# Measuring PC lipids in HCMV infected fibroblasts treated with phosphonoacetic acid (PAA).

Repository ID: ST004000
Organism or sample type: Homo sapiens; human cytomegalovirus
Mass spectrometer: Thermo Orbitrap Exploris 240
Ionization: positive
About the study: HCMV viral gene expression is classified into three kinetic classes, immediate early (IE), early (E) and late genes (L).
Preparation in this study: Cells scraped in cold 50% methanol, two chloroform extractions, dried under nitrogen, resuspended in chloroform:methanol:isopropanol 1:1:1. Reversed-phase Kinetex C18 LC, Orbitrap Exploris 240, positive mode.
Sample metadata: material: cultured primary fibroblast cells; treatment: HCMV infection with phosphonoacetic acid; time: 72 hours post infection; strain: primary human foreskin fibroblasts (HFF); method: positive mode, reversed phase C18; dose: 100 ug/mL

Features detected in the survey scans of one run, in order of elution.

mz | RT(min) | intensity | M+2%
637.9691 | 5.45 | 7.4e4 | -
534.4724 | 5.47 | 5.3e5 | -
388.1821 | 5.47 | 4.8e5 | -
471.3079 | 5.47 | 3.7e5 | -
506.4412 | 5.47 | 3.0e5 | -
317.2409 | 5.47 | 2.1e5 | -
483.3465 | 5.47 | 2.0e5 | -
313.0949 | 5.47 | 1.9e5 | -
593.4417 | 5.47 | 1.2e5 | -
764.5741 | 5.47 | 8.3e4 | -
1138.7545 | 5.48 | 4.8e5 | 31
510.3917 | 5.48 | 1.5e5 | -
571.9304 | 5.48 | 1.2e5 | -
489.3133 | 5.48 | 9.5e4 | -
444.4240 | 5.48 | 8.5e4 | -
282.2216 | 5.50 | 2.5e5 | -
430.9135 | 5.50 | 2.3e5 | -
508.3757 | 5.50 | 1.4e5 | -
310.3104 | 5.50 | 1.1e5 | -
694.5022 | 5.50 | 8.2e4 | -
485.4675 | 5.52 | 4.6e5 | -
337.2712 | 5.52 | 3.4e5 | -
355.2607 | 5.53 | 2.5e5 | -
294.9388 | 5.53 | 1.4e5 | -
384.3473 | 5.55 | 4.3e5 | -
471.4519 | 5.55 | 3.4e5 | -
664.5093 | 5.55 | 3.2e5 | -
457.4362 | 5.55 | 1.7e5 | -
214.2166 | 5.55 | 1.7e5 | -
210.2046 | 5.55 | 1.1e5 | -
249.1849 | 5.55 | 8.7e4 | -
567.5815 | 5.56 | 3.5e5 | -
303.2254 | 5.56 | 1.8e5 | -
424.8966 | 5.56 | 1.5e5 | -
200.2009 | 5.58 | 2.8e5 | -
878.5776 | 5.58 | 2.0e5 | -
755.5796 | 5.63 | 4.2e5 | -
407.2938 | 5.64 | 7.0e5 | -
432.4046 | 5.64 | 6.3e5 | -
719.5789 | 5.64 | 5.8e5 | -
1113.8879 | 5.64 | 5.5e5 | -
216.1957 | 5.64 | 5.4e5 | -
578.4410 | 5.64 | 5.3e5 | -
446.4200 | 5.64 | 4.7e5 | -
507.3870 | 5.69 | 5.9e5 | -
702.2131 | 5.71 | 6.0e5 | -
760.2204 | 5.71 | 4.5e5 | -
212.2009 | 5.71 | 4.2e5 | -
825.6776 | 5.72 | 4.8e5 | -
458.4203 | 5.74 | 5.1e5 | -
430.9135 | 5.74 | 2.5e5 | -
441.3549 | 5.76 | 6.7e5 | -
883.7192 | 5.76 | 5.1e5 | -
422.3265 | 5.76 | 5.0e5 | -
431.2377 | 5.77 | 5.0e5 | -
200.2009 | 5.77 | 4.2e5 | -
310.2310 | 5.77 | 3.1e5 | -
520.3996 | 5.79 | 4.0e5 | -
549.2405 | 5.80 | 4.2e5 | -
906.5718 | 5.82 | 5.0e5 | -
544.4355 | 5.82 | 2.9e5 | -
550.4101 | 5.82 | 2.7e5 | -
748.5486 | 5.84 | 5.2e5 | -
481.3983 | 5.84 | 4.2e5 | -
430.3890 | 5.85 | 6.0e5 | -
546.4147 | 5.85 | 4.4e5 | -
560.4301 | 5.88 | 2.7e5 | -
491.3927 | 5.88 | 2.4e5 | -
425.4460 | 5.90 | 3.3e5 | -
472.4359 | 5.92 | 5.1e5 | -
444.4045 | 5.92 | 3.8e5 | -
783.5740 | 5.93 | 4.9e5 | -
453.3666 | 5.95 | 3.7e5 | -
237.1637 | 5.95 | 3.6e5 | -
430.9135 | 5.95 | 2.6e5 | -
821.5211 | 5.96 | 5.8e5 | -
532.3993 | 5.98 | 4.9e5 | -
216.1957 | 5.98 | 3.1e5 | -
312.3261 | 6.00 | 6.4e5 | -
1197.6838 | 6.00 | 5.6e5 | -
490.3160 | 6.00 | 5.5e5 | -
592.4573 | 6.00 | 2.9e5 | -
560.4304 | 6.01 | 2.4e5 | -
532.4356 | 6.03 | 4.6e5 | -
853.7081 | 6.03 | 3.9e5 | -
562.4016 | 6.03 | 3.4e5 | -
256.0459 | 6.03 | 3.3e5 | -
761.2203 | 6.03 | 2.0e5 | -
387.3470 | 6.04 | 3.7e5 | -
369.3364 | 6.06 | 6.2e5 | -
750.6004 | 6.06 | 4.0e5 | -
321.3151 | 6.08 | 4.7e5 | -
558.4723 | 6.08 | 3.8e5 | -
397.4151 | 6.08 | 3.7e5 | -
439.4620 | 6.08 | 3.7e5 | -
230.2116 | 6.08 | 1.6e5 | -
650.4752 | 6.09 | 6.9e5 | -
311.2943 | 6.09 | 1.2e5 | -
834.2396 | 6.11 | 1.9e5 | -
332.3311 | 6.11 | 1.9e5 | -
1022.6620 | 6.11 | 1.8e5 | -
282.2215 | 6.11 | 1.2e5 | -
548.3859 | 6.12 | 2.9e5 | -
728.5616 | 6.12 | 2.4e5 | -
506.3391 | 6.12 | 2.2e5 | -
563.4045 | 6.12 | 2.1e5 | -
756.6497 | 6.12 | 1.6e5 | -
338.2842 | 6.14 | 5.6e5 | -
719.5694 | 6.14 | 3.1e5 | -
492.8839 | 6.14 | 1.5e5 | -
578.4240 | 6.14 | 1.4e5 | -
531.4622 | 6.14 | 1.3e5 | -
283.2629 | 6.14 | 1.2e5 | -
467.4935 | 6.16 | 4.1e5 | -
764.5435 | 6.16 | 3.5e5 | -
769.4984 | 6.16 | 3.3e5 | -
812.5436 | 6.16 | 2.3e5 | -
425.4463 | 6.16 | 2.2e5 | -
747.5168 | 6.16 | 1.9e5 | -
557.2580 | 6.16 | 1.2e5 | -
976.6878 | 6.16 | 1.2e5 | -
664.4571 | 6.16 | 9.1e4 | -
371.1013 | 6.17 | 5.6e5 | -
355.0697 | 6.17 | 3.3e5 | -
536.1650 | 6.17 | 8.7e4 | -
934.6402 | 6.19 | 5.8e5 | -
453.4777 | 6.19 | 4.2e5 | -
687.5584 | 6.19 | 1.9e5 | -
886.5586 | 6.19 | 9.2e4 | -
468.4966 | 6.20 | 1.9e5 | -
661.5276 | 6.20 | 1.5e5 | -
497.3814 | 6.20 | 1.4e5 | -
423.3256 | 6.22 | 3.1e5 | -
556.2548 | 6.22 | 2.6e5 | -
368.3797 | 6.22 | 1.5e5 | -
226.1995 | 6.22 | 1.2e5 | -
826.5429 | 6.24 | 5.3e5 | -
850.2505 | 6.24 | 5.2e5 | 83
821.5319 | 6.24 | 5.1e5 | -
865.4963 | 6.24 | 4.6e5 | -
831.4994 | 6.24 | 3.7e5 | -
506.4200 | 6.24 | 3.4e5 | -
809.5179 | 6.24 | 3.2e5 | -
549.4875 | 6.24 | 3.1e5 | -
853.4810 | 6.24 | 2.6e5 | -
409.3102 | 6.24 | 2.1e5 | -
698.4717 | 6.24 | 2.0e5 | -
294.9387 | 6.24 | 1.8e5 | -
700.4910 | 6.24 | 1.5e5 | -
521.4390 | 6.24 | 1.5e5 | -
385.2738 | 6.24 | 1.4e5 | -
279.0932 | 6.24 | 1.3e5 | -
424.8968 | 6.24 | 1.3e5 | -
736.5461 | 6.24 | 1.2e5 | -
762.5642 | 6.25 | 1.2e5 | -
210.2045 | 6.25 | 1.2e5 | -
274.2741 | 6.25 | 7.7e4 | -
419.3156 | 6.27 | 5.4e5 | -
625.3816 | 6.27 | 5.0e5 | -
790.5595 | 6.27 | 4.6e5 | -
795.5148 | 6.27 | 4.2e5 | -
713.4898 | 6.27 | 3.3e5 | -
1040.6723 | 6.27 | 3.0e5 | -
817.4967 | 6.27 | 2.4e5 | -
773.5321 | 6.27 | 2.3e5 | -
684.4551 | 6.27 | 2.1e5 | -
303.2253 | 6.27 | 2.0e5 | -
843.6666 | 6.27 | 1.9e5 | -
815.5623 | 6.27 | 1.6e5 | -
518.3836 | 6.27 | 9.9e4 | -
440.4653 | 6.27 | 8.1e4 | -
625.1036 | 6.27 | 7.1e4 | -
520.4357 | 6.28 | 3.6e5 | -
717.5536 | 6.28 | 2.4e5 | -
441.2976 | 6.28 | 1.4e5 | -
248.0254 | 6.28 | 1.2e5 | -
728.5103 | 6.28 | 8.9e4 | -
221.1172 | 6.28 | 7.4e4 | -
716.2291 | 6.30 | 2.8e5 | -
664.4910 | 6.30 | 2.5e5 | -
317.2411 | 6.30 | 2.2e5 | -
835.2387 | 6.30 | 1.0e5 | -
575.5032 | 6.32 | 5.8e5 | -
835.5331 | 6.32 | 4.9e5 | -
879.4973 | 6.32 | 4.8e5 | -
1170.7440 | 6.32 | 3.1e5 | -
814.5590 | 6.32 | 3.1e5 | -
804.6111 | 6.32 | 1.8e5 | -
1015.4721 | 6.32 | 1.6e5 | -
778.5586 | 6.32 | 9.1e4 | -
900.5593 | 6.33 | 3.3e5 | -
905.5136 | 6.33 | 1.8e5 | -
536.2192 | 6.33 | 1.4e5 | -
278.2454 | 6.33 | 9.7e4 | -
746.5331 | 6.33 | 8.6e4 | -
903.4966 | 6.35 | 3.4e5 | -
687.2019 | 6.35 | 9.7e4 | -
599.5028 | 6.36 | 3.6e5 | -
1062.6332 | 6.36 | 2.8e5 | -
1182.6343 | 6.36 | 2.0e5 | -
761.5889 | 6.36 | 1.1e5 | -
865.5764 | 6.36 | 7.8e4 | -
766.5588 | 6.38 | 5.1e5 | -
749.5317 | 6.38 | 3.6e5 | -
833.5003 | 6.38 | 3.0e5 | -
564.5460 | 6.38 | 1.8e5 | -
217.1071 | 6.38 | 8.7e4 | -
755.5207 | 6.38 | 8.7e4 | -
837.5401 | 6.38 | 7.0e4 | -
771.5148 | 6.40 | 4.4e5 | -
463.4258 | 6.40 | 3.6e5 | -
816.5749 | 6.40 | 3.6e5 | -
793.4969 | 6.40 | 2.6e5 | -
642.4079 | 6.40 | 1.8e5 | -
313.2737 | 6.40 | 1.8e5 | -
926.5749 | 6.41 | 4.7e5 | -
840.5755 | 6.41 | 4.2e5 | -
748.5486 | 6.41 | 2.9e5 | -
953.5136 | 6.41 | 1.5e5 | -
550.5306 | 6.41 | 1.0e5 | -
340.3574 | 6.43 | 4.2e5 | -
1004.6823 | 6.43 | 2.8e5 | -
923.5026 | 6.43 | 2.5e5 | -
764.5442 | 6.43 | 2.4e5 | -
986.6682 | 6.43 | 2.4e5 | -
1065.4878 | 6.43 | 2.1e5 | -
846.5319 | 6.43 | 1.6e5 | -
724.4893 | 6.43 | 1.4e5 | -
690.5067 | 6.44 | 5.6e5 | -
1046.7298 | 6.44 | 2.3e5 | -
341.3607 | 6.44 | 2.0e5 | -
756.4787 | 6.44 | 1.9e5 | -
604.4490 | 6.44 | 1.6e5 | -
972.6531 | 6.44 | 1.2e5 | -
786.6003 | 6.44 | 1.1e5 | -
226.1995 | 6.44 | 1.0e5 | -
251.1644 | 6.44 | 7.4e4 | -
876.6683 | 6.46 | 4.5e5 | -
734.4963 | 6.46 | 3.7e5 | -
415.3780 | 6.46 | 2.5e5 | -
608.4648 | 6.46 | 2.5e5 | -
738.5640 | 6.46 | 2.2e5 | -
848.6375 | 6.46 | 2.0e5 | -
817.5783 | 6.46 | 1.7e5 | -
867.5123 | 6.46 | 1.0e5 | -
437.3598 | 6.48 | 5.8e5 | -
757.5381 | 6.48 | 4.0e5 | -
634.4803 | 6.48 | 3.6e5 | -
836.4630 | 6.48 | 3.3e5 | -
397.3675 | 6.48 | 3.0e5 | -
834.6217 | 6.48 | 2.7e5 | -
862.6532 | 6.48 | 2.5e5 | -
955.4865 | 6.48 | 1.8e5 | -
785.4664 | 6.48 | 1.3e5 | -
1048.6748 | 6.49 | 3.8e5 | -
859.5153 | 6.49 | 3.5e5 | -
551.5030 | 6.49 | 2.5e5 | -
866.5762 | 6.49 | 1.8e5 | -
1027.6971 | 6.49 | 1.6e5 | -
618.4646 | 6.49 | 1.6e5 | -
739.5148 | 6.49 | 1.5e5 | -
861.5495 | 6.49 | 1.5e5 | -
871.5334 | 6.49 | 1.2e5 | -
662.4754 | 6.51 | 4.0e5 | -
828.5592 | 6.51 | 2.6e5 | -
833.5142 | 6.51 | 2.1e5 | -
890.5746 | 6.51 | 2.0e5 | -
708.5541 | 6.51 | 1.7e5 | -
684.4572 | 6.51 | 1.5e5 | -
624.2360 | 6.51 | 1.1e5 | -
847.5459 | 6.51 | 1.1e5 | -
812.5374 | 6.51 | 1.0e5 | -
453.3669 | 6.51 | 1.0e5 | -
677.5592 | 6.52 | 6.6e5 | -
900.5809 | 6.52 | 1.9e5 | -
635.4840 | 6.52 | 1.8e5 | -
740.5216 | 6.52 | 1.3e5 | -
589.5186 | 6.52 | 7.4e4 | -
924.2701 | 6.54 | 5.2e5 | 79
808.5128 | 6.54 | 3.0e5 | -
782.4954 | 6.54 | 1.2e5 | -
699.2551 | 6.54 | 9.7e4 | -
760.5128 | 6.56 | 2.5e5 | -
279.0932 | 6.56 | 1.6e5 | -
895.5301 | 6.56 | 1.4e5 | -
750.5047 | 6.56 | 1.4e5 | -
664.4570 | 6.56 | 1.2e5 | -
610.1838 | 6.57 | 2.2e5 | -
896.6225 | 6.57 | 2.1e5 | -
210.2046 | 6.57 | 1.5e5 | -
847.5148 | 6.57 | 1.2e5 | -
802.5950 | 6.57 | 1.0e5 | -
716.5223 | 6.59 | 6.7e5 | -
823.5455 | 6.59 | 5.6e5 | -
883.5293 | 6.59 | 4.1e5 | -
801.5637 | 6.59 | 3.4e5 | -
845.5287 | 6.59 | 3.0e5 | -
741.5510 | 6.59 | 2.7e5 | -
469.3648 | 6.59 | 2.2e5 | -
875.5012 | 6.59 | 2.0e5 | -
365.3048 | 6.59 | 1.8e5 | -
216.1958 | 6.59 | 1.7e5 | -
332.3311 | 6.59 | 1.5e5 | -
362.9263 | 6.59 | 1.3e5 | -
546.4152 | 6.59 | 1.2e5 | -
297.2187 | 6.59 | 1.1e5 | -
467.4935 | 6.59 | 9.2e4 | -
563.4666 | 6.60 | 6.8e5 | -
862.4787 | 6.60 | 6.1e5 | 18
601.5189 | 6.60 | 3.1e5 | -
650.5717 | 6.60 | 2.8e5 | -
664.5872 | 6.60 | 2.4e5 | -
548.5031 | 6.60 | 2.0e5 | -
938.6686 | 6.60 | 2.0e5 | -
736.4905 | 6.60 | 1.3e5 | -
636.5563 | 6.60 | 9.4e4 | -
738.5488 | 6.64 | 6.2e5 | -
688.4909 | 6.64 | 6.0e5 | -
716.5662 | 6.64 | 3.5e5 | -
717.5257 | 6.64 | 3.1e5 | -
871.5696 | 6.64 | 2.1e5 | -
698.5565 | 6.64 | 1.3e5 | -
313.1434 | 6.64 | 8.1e4 | -
766.5364 | 6.65 | 3.0e5 | -
710.4730 | 6.65 | 2.0e5 | -
794.4938 | 6.65 | 1.1e5 | -
790.2482 | 6.67 | 3.5e5 | -
712.4907 | 6.67 | 3.2e5 | -
581.5727 | 6.67 | 2.9e5 | -
1043.5033 | 6.67 | 2.8e5 | -
734.5690 | 6.67 | 2.4e5 | -
742.4782 | 6.67 | 2.4e5 | -
748.5126 | 6.67 | 1.2e5 | -
871.6973 | 6.67 | 1.1e5 | -
759.2225 | 6.68 | 4.2e5 | -
559.5169 | 6.68 | 3.6e5 | -
901.5182 | 6.68 | 3.3e5 | -
964.6845 | 6.68 | 2.9e5 | -
922.6370 | 6.68 | 2.6e5 | -
652.6347 | 6.68 | 2.2e5 | -
724.6921 | 6.68 | 1.7e5 | -
811.4823 | 6.68 | 1.4e5 | -
507.4233 | 6.68 | 1.1e5 | -
710.6765 | 6.70 | 2.3e5 | -
1235.7989 | 6.70 | 2.1e5 | -
749.5324 | 6.70 | 1.7e5 | -
761.5154 | 6.70 | 1.6e5 | -
592.4565 | 6.70 | 1.1e5 | -
928.5908 | 6.72 | 5.9e5 | -
771.5145 | 6.72 | 4.7e5 | -
531.4072 | 6.72 | 2.7e5 | -
721.5847 | 6.73 | 3.6e5 | -
715.5750 | 6.73 | 2.9e5 | -
925.5176 | 6.75 | 5.0e5 | -
688.4297 | 6.75 | 4.2e5 | -
988.6853 | 6.75 | 4.0e5 | -
946.6382 | 6.75 | 2.8e5 | -
676.4916 | 6.75 | 2.5e5 | -
776.5205 | 6.75 | 1.4e5 | -
675.4182 | 6.75 | 1.4e5 | -
759.6457 | 6.76 | 5.1e5 | -
773.6624 | 6.76 | 3.4e5 | -
614.5348 | 6.76 | 1.8e5 | -
682.5608 | 6.78 | 6.8e5 | -
801.6927 | 6.78 | 6.0e5 | -
739.5364 | 6.78 | 2.6e5 | -
587.3089 | 6.78 | 2.0e5 | -
1428.1266 | 6.80 | 4.9e5 | -
785.5135 | 6.80 | 4.7e5 | -
787.5277 | 6.80 | 3.7e5 | -
832.2407 | 6.80 | 3.2e5 | -
698.2554 | 6.80 | 2.6e5 | -
1076.8414 | 6.81 | 6.1e5 | -
733.5471 | 6.81 | 5.8e5 | -
855.5146 | 6.81 | 4.7e5 | -
794.0455 | 6.81 | 3.7e5 | -
1145.3284 | 6.81 | 3.6e5 | -
768.4936 | 6.81 | 2.8e5 | -
674.4139 | 6.81 | 2.7e5 | -
686.2014 | 6.81 | 2.5e5 | -
530.4409 | 6.81 | 2.1e5 | -
997.5066 | 6.83 | 5.7e5 | -
877.5049 | 6.83 | 5.3e5 | -
664.5271 | 6.83 | 3.4e5 | -
790.5357 | 6.83 | 2.9e5 | -
930.6063 | 6.84 | 6.4e5 | -
823.5238 | 6.84 | 2.9e5 | -
991.4890 | 6.84 | 2.1e5 | -
802.5354 | 6.86 | 3.8e5 | -
889.4978 | 6.88 | 2.4e5 | -
876.4956 | 6.88 | 1.9e5 | -
491.4568 | 6.89 | 3.6e5 | -
806.4919 | 6.89 | 3.4e5 | -
636.4961 | 6.89 | 2.6e5 | -
998.5104 | 6.89 | 2.1e5 | -
998.2878 | 6.91 | 4.9e5 | -
766.5961 | 6.91 | 3.9e5 | -
792.5527 | 6.91 | 2.6e5 | -
310.2311 | 6.91 | 2.5e5 | -
859.5284 | 6.91 | 2.3e5 | -
